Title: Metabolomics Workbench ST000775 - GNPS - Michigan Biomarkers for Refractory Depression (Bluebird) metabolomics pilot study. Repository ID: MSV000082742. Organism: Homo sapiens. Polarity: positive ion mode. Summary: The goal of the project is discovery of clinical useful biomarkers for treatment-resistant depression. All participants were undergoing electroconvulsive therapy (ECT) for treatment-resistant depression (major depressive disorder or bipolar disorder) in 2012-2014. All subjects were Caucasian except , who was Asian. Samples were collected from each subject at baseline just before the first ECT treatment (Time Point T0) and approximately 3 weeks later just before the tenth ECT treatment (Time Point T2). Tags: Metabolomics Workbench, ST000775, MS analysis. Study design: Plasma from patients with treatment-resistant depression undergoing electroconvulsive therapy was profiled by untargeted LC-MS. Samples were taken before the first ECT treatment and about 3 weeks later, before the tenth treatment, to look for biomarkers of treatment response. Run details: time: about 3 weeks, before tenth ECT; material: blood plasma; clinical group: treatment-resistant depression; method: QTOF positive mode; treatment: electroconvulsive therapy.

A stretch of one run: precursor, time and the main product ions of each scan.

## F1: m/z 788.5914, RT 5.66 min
788.591 = 193, 730.539 = 1000
184.074 = 168

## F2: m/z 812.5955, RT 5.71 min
812.594 = 475, 754.532 = 1000
752.529 = 24, 627.529 = 60
618.183 = 44, 617.178 = 24
184.074 = 179

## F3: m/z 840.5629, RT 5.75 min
823.567 = 12, 782.559 = 1000
781.556 = 110, 580.537 = 77
219.175 = 12, 185.077 = 21
184.073 = 100

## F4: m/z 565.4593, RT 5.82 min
565.454 = 384, 550.420 = 34
489.399 = 177, 429.372 = 69
371.055 = 1000, 329.028 = 43
329.008 = 124, 195.036 = 308
116.970 = 41, 59.063 = 85

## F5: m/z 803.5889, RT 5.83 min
786.534 = 279, 745.569 = 70
744.466 = 715, 620.474 = 612
619.471 = 100, 598.488 = 77
221.182 = 169, 220.178 = 820
219.175 = 1000, 184.073 = 187

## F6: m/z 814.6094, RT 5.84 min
814.606 = 154, 756.554 = 1000
184.074 = 140

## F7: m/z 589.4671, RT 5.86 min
589.464 = 1000, 531.397 = 130
59.063 = 283

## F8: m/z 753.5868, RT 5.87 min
753.584 = 1000, 726.566 = 330
725.549 = 310, 704.579 = 232
703.575 = 162, 666.474 = 70
619.477 = 67, 543.489 = 77
542.494 = 96, 184.074 = 530

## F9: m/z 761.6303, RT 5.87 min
761.630 = 134, 703.575 = 1000
701.323 = 10, 685.561 = 16
184.074 = 312

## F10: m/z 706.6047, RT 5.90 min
704.323 = 30, 688.578 = 55
187.082 = 55, 186.079 = 392
185.077 = 476, 184.074 = 1000
125.000 = 31

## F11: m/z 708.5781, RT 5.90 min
188.093 = 54, 188.077 = 129
187.101 = 108, 187.082 = 344
186.077 = 720, 185.078 = 520
184.074 = 1000

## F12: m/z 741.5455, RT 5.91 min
726.565 = 338, 725.563 = 338
704.583 = 141, 703.580 = 229
682.456 = 1000, 666.488 = 209
558.476 = 124, 542.499 = 110
542.479 = 76, 184.074 = 467

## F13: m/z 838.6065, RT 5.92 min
838.609 = 155, 780.555 = 1000
184.075 = 131

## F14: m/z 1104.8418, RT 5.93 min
1104.829 = 697, 780.564 = 81
727.589 = 75, 726.563 = 581
725.557 = 1000, 704.594 = 253
704.563 = 172, 703.573 = 886
666.490 = 74, 184.073 = 187

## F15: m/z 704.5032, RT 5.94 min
702.320 = 77, 686.569 = 117
627.497 = 11, 503.502 = 11
185.077 = 431, 184.963 = 35
184.074 = 1000, 166.063 = 12
125.000 = 72, 86.098 = 34

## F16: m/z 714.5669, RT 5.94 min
704.582 = 75, 703.576 = 1000
666.504 = 105, 666.476 = 221
573.490 = 507, 542.489 = 190
520.513 = 36, 185.077 = 36
184.074 = 490, 125.002 = 32

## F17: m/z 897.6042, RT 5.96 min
897.601 = 191, 782.568 = 18
703.576 = 1000, 184.074 = 191

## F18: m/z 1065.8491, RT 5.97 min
1065.834 = 520, 806.585 = 32
806.553 = 81, 782.510 = 32
725.559 = 562, 725.532 = 61
704.575 = 116, 703.577 = 1000
666.465 = 117, 184.074 = 216

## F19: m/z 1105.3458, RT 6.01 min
806.582 = 563, 778.533 = 282
751.575 = 451, 729.574 = 376
725.580 = 341, 725.549 = 1000
703.588 = 358, 703.562 = 671
666.469 = 501, 542.493 = 265

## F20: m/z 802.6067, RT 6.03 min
782.563 = 11, 744.554 = 1000
743.456 = 37, 619.470 = 27
220.178 = 13, 219.174 = 30
184.073 = 151

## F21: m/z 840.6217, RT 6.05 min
840.621 = 152, 782.568 = 1000
780.062 = 10, 184.074 = 127

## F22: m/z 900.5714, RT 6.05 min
900.569 = 306, 842.624 = 13
840.540 = 13, 783.596 = 20
752.571 = 12, 732.562 = 12
706.532 = 1000, 705.579 = 12
704.270 = 16, 184.073 = 133

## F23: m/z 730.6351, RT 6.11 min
728.250 = 24, 712.580 = 64
185.076 = 248, 184.074 = 1000
125.000 = 38, 86.098 = 14

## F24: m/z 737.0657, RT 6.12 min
737.061 = 1000, 732.552 = 73
707.529 = 73, 684.450 = 36
528.511 = 31, 523.533 = 73
522.516 = 38, 186.078 = 40
185.078 = 56, 184.074 = 163

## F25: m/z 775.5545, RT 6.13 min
775.553 = 1000, 717.588 = 286
684.456 = 38, 647.438 = 48
624.457 = 21, 603.524 = 46
550.321 = 51, 522.516 = 55
478.327 = 59, 184.074 = 123

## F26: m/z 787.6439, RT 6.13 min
729.662 = 15, 729.586 = 1000
727.569 = 119, 727.251 = 17
668.508 = 25, 659.445 = 23
550.362 = 15, 478.327 = 31
185.073 = 14, 184.074 = 346

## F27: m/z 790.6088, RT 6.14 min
790.602 = 183, 732.552 = 1000
404.389 = 21, 369.351 = 62
184.074 = 164

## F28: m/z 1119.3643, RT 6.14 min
828.559 = 101, 806.585 = 199
806.549 = 199, 755.523 = 289
727.558 = 757, 705.603 = 373
184.076 = 1000

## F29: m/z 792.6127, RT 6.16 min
754.537 = 20, 734.559 = 1000
733.561 = 134, 733.467 = 24
609.486 = 18, 603.526 = 17
370.360 = 34, 369.350 = 15
185.076 = 35, 184.074 = 152

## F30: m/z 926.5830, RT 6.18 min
926.577 = 275, 828.552 = 18
732.553 = 1000, 184.074 = 107

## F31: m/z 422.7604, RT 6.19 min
422.764 = 176, 419.264 = 86
372.268 = 20, 368.194 = 26
367.194 = 1000, 295.195 = 52
271.112 = 20, 219.073 = 19
163.017 = 33, 86.097 = 39

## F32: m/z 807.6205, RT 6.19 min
804.985 = 212, 624.505 = 33
497.343 = 41, 496.337 = 36
185.076 = 379, 184.964 = 65
184.851 = 43, 184.074 = 1000
125.001 = 111, 86.098 = 43

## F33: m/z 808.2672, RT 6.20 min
805.985 = 76, 186.078 = 105
185.077 = 316, 184.074 = 1000
125.000 = 52, 86.098 = 25

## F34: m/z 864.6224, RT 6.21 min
864.622 = 126, 806.568 = 1000
803.985 = 12, 184.074 = 120

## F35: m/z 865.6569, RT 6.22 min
807.571 = 1000, 806.567 = 87
185.077 = 15, 184.074 = 108

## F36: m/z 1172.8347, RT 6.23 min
1172.841 = 433, 806.569 = 252
805.554 = 129, 804.554 = 244
783.570 = 99, 782.561 = 1000
781.559 = 72, 780.551 = 114
758.568 = 209, 184.075 = 94

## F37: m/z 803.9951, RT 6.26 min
784.595 = 75, 784.562 = 68
783.570 = 389, 782.561 = 1000
758.567 = 793, 745.475 = 552
621.482 = 669, 599.499 = 134
496.335 = 88, 184.073 = 813

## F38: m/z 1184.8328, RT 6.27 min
1184.828 = 363, 806.572 = 221
805.550 = 661, 804.577 = 284
804.544 = 833, 783.568 = 332
782.573 = 1000, 780.538 = 225
745.476 = 166, 184.075 = 180

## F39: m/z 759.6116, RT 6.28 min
757.140 = 216, 576.506 = 39
497.342 = 62, 496.338 = 49
185.075 = 374, 184.962 = 76
184.851 = 54, 184.073 = 1000
125.000 = 118, 86.097 = 50

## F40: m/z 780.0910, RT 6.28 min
761.575 = 23, 760.575 = 502
759.573 = 1000, 758.569 = 699
721.478 = 127, 597.487 = 113
575.502 = 34, 185.076 = 67
184.074 = 502, 146.981 = 15

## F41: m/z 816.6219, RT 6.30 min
816.618 = 160, 758.568 = 1000
184.073 = 148

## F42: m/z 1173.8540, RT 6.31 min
1173.855 = 196, 830.567 = 193
808.593 = 282, 806.574 = 189
783.565 = 348, 782.568 = 1000
781.563 = 159, 780.551 = 403
758.565 = 749, 184.074 = 237

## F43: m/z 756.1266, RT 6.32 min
754.214 = 23, 185.080 = 63
185.071 = 15, 184.073 = 1000
124.998 = 35

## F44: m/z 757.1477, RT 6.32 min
733.556 = 12, 616.923 = 43
185.078 = 114, 184.073 = 1000
166.075 = 11, 125.005 = 14
124.995 = 19, 86.096 = 31

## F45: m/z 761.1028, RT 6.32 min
758.141 = 35, 186.078 = 173
185.077 = 363, 184.074 = 1000
125.000 = 49, 86.098 = 23

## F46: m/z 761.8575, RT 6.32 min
759.126 = 86, 187.080 = 67
186.078 = 429, 185.077 = 535
184.074 = 1000, 125.000 = 41
86.097 = 18

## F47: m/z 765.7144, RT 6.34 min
624.508 = 1000, 623.503 = 77
580.539 = 751, 579.533 = 166

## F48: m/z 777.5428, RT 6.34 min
777.545 = 1000, 758.576 = 37
737.443 = 29, 664.274 = 19
649.422 = 46, 575.509 = 57
575.486 = 13, 502.329 = 175
478.331 = 116, 184.075 = 24

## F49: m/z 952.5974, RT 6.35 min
952.601 = 202, 758.570 = 1000
184.074 = 103

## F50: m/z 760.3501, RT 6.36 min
758.139 = 115, 498.348 = 16
497.340 = 18, 186.078 = 240
185.076 = 478, 184.073 = 1000
166.063 = 10, 125.000 = 66
86.098 = 31

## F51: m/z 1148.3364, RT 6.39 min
1148.330 = 184, 781.549 = 83
780.553 = 1000, 759.576 = 118
758.567 = 826, 746.564 = 37
721.482 = 42, 597.506 = 21
597.468 = 23, 184.074 = 72

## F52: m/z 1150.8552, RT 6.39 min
1150.855 = 27, 786.592 = 18
785.587 = 286, 784.586 = 501
783.570 = 32, 782.558 = 22
760.581 = 49, 759.571 = 556
758.570 = 1000, 184.074 = 109

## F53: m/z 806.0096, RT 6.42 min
786.584 = 314, 785.587 = 911
784.580 = 876, 747.566 = 119
747.493 = 272, 623.495 = 222
601.531 = 45, 185.077 = 59
184.074 = 1000, 146.982 = 38

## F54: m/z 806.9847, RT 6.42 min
787.597 = 50, 786.582 = 79
785.587 = 68, 748.494 = 120
747.492 = 422, 624.509 = 84
623.497 = 409, 601.520 = 93
184.074 = 1000, 146.982 = 46

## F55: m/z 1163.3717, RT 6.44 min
808.575 = 32, 786.598 = 26
785.584 = 150, 784.584 = 1000
783.578 = 37, 782.568 = 38
760.567 = 36, 759.572 = 142
758.564 = 633, 184.074 = 93

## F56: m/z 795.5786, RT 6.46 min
795.579 = 322, 786.585 = 23
785.589 = 68, 784.582 = 508
778.558 = 147, 747.492 = 77
623.500 = 71, 606.550 = 119
579.534 = 1000, 184.074 = 133

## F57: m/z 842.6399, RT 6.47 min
842.634 = 147, 784.581 = 1000
184.074 = 129

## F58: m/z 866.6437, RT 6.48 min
866.631 = 193, 808.583 = 1000
184.074 = 112

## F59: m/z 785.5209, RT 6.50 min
783.071 = 218, 602.519 = 34
497.342 = 40, 496.338 = 33
185.076 = 364, 184.963 = 67
184.851 = 52, 184.074 = 1000
125.001 = 105, 86.098 = 45

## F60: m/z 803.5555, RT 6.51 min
803.558 = 1000, 784.591 = 62
763.446 = 20, 675.441 = 27
601.517 = 54, 528.344 = 109
504.350 = 13, 502.331 = 22
478.329 = 81, 184.074 = 46
